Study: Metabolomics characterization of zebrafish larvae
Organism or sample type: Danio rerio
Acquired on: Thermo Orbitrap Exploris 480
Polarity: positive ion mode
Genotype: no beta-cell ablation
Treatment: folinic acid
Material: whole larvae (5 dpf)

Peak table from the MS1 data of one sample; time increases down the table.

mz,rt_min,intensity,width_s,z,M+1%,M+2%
156.072,7.00,6.6e5,7,-,-,-
208.047,7.00,5.6e5,5,-,-,-
247.058,7.00,5.5e5,5,-,-,-
102.055,7.00,1.3e5,6,-,-,-
242.186,7.00,1.2e5,7,-,-,-
94.045,7.00,1.1e5,18,-,-,-
116.107,7.02,3.9e5,5,-,-,-
232.049,7.02,1.2e5,4,-,-,-
253.078,7.02,1.0e5,3,-,-,-
183.061,7.03,2.3e5,46,-,-,-
151.058,7.03,1.4e5,6,-,-,-
379.170,7.03,1.3e5,3,-,-,-
424.120,7.03,1.1e5,5,-,-,-
158.040,7.03,1.1e5,5,-,-,-
457.266,7.03,9.6e4,4,-,-,-
285.125,7.03,8.5e4,4,-,-,-
233.186,7.04,5.0e5,4,-,-,-
236.163,7.04,4.7e5,5,-,-,-
287.061,7.04,2.0e5,8,-,-,-
450.133,7.04,1.7e5,5,-,-,-
200.077,7.04,1.3e5,5,-,-,-
216.055,7.04,1.3e5,5,-,-,-
169.093,7.04,9.5e4,12,-,-,-
200.023,7.04,8.0e4,14,-,-,-
261.181,7.05,6.7e5,5,1,13,-
273.121,7.05,3.5e5,5,-,-,-
162.076,7.05,3.2e5,6,-,-,-
249.181,7.05,1.4e5,3,-,-,-
176.092,7.05,1.1e5,3,-,-,-
306.049,7.05,1.1e5,12,-,-,-
168.090,7.05,9.4e4,3,-,-,-
140.002,7.06,4.4e5,44,-,-,-
149.060,7.06,4.2e5,6,-,-,-
295.129,7.06,3.8e5,11,-,-,-
153.055,7.06,2.9e5,7,-,-,-
199.999,7.06,9.5e4,39,-,-,-
329.182,7.06,8.0e4,6,-,-,-
183.077,7.07,1.7e5,9,-,-,-
346.055,7.07,1.1e5,18,-,-,-
182.067,7.08,6.6e5,6,-,-,-
472.338,7.08,7.9e4,6,-,-,-
316.170,7.09,7.3e5,9,-,-,-
384.129,7.09,6.3e5,9,1,18,-
296.084,7.09,4.1e5,3,-,-,-
177.143,7.09,2.2e5,9,-,-,-
280.049,7.09,1.4e5,7,-,-,-
417.150,7.09,1.3e5,3,-,-,-
110.071,7.11,7.1e5,3,-,-,-
361.139,7.11,2.5e5,5,-,-,-
223.108,7.11,2.3e5,5,-,-,-
264.072,7.11,2.3e5,5,-,-,-
107.049,7.11,1.9e5,6,-,-,-
401.102,7.11,1.9e5,3,-,-,-
286.107,7.11,1.3e5,7,-,-,-
181.080,7.11,1.3e5,3,-,-,-
82.048,7.11,9.3e4,8,-,-,-
219.134,7.11,8.5e4,6,-,-,-
267.157,7.11,8.0e4,3,-,-,-
183.079,7.12,7.1e5,4,-,-,-
839.187,7.12,4.2e5,5,-,-,-
262.148,7.12,2.4e5,3,-,-,-
91.054,7.12,1.9e5,7,-,-,-
329.065,7.12,1.7e5,4,-,-,-
838.185,7.12,1.6e5,5,-,-,-
206.081,7.12,1.1e5,5,-,-,-
95.049,7.12,1.1e5,5,-,-,-
842.189,7.12,8.8e4,5,-,-,-
262.165,7.13,7.0e5,5,1,14,-
192.109,7.13,4.0e5,7,-,-,-
82.053,7.13,2.7e5,16,-,-,-
198.068,7.13,2.0e5,8,-,-,-
150.112,7.13,1.9e5,5,-,-,-
512.308,7.13,1.5e5,14,-,-,-
352.103,7.13,1.4e5,8,-,-,-
193.073,7.13,1.3e5,5,-,-,-
345.043,7.13,1.3e5,3,-,-,-
166.054,7.13,1.1e5,8,-,-,-
509.144,7.13,7.1e4,5,-,-,-
148.004,7.14,3.8e5,6,-,-,-
363.155,7.14,1.8e5,3,-,-,-
200.197,7.14,1.4e5,8,-,-,-
557.125,7.15,7.2e5,4,1,19,17
682.140,7.15,3.1e5,3,-,-,-
807.154,7.15,1.8e5,3,-,-,-
174.113,7.15,1.7e5,6,-,-,-
387.036,7.15,1.3e5,3,-,-,-
163.978,7.15,1.1e5,6,-,-,-
230.044,7.15,9.0e4,5,-,-,-
795.169,7.16,5.7e5,5,-,-,-
239.106,7.16,4.6e5,7,-,-,-
334.140,7.16,2.9e5,6,-,-,-
564.230,7.16,2.4e5,3,-,-,-
501.066,7.16,1.9e5,3,-,-,-
398.034,7.16,1.7e5,5,-,-,-
127.022,7.16,1.6e5,3,-,-,-
360.213,7.16,1.3e5,6,-,-,-
253.118,7.16,1.2e5,4,-,-,-
134.060,7.16,9.0e4,5,-,-,-
108.011,7.16,9.0e4,3,-,-,-
408.177,7.16,8.7e4,5,-,-,-
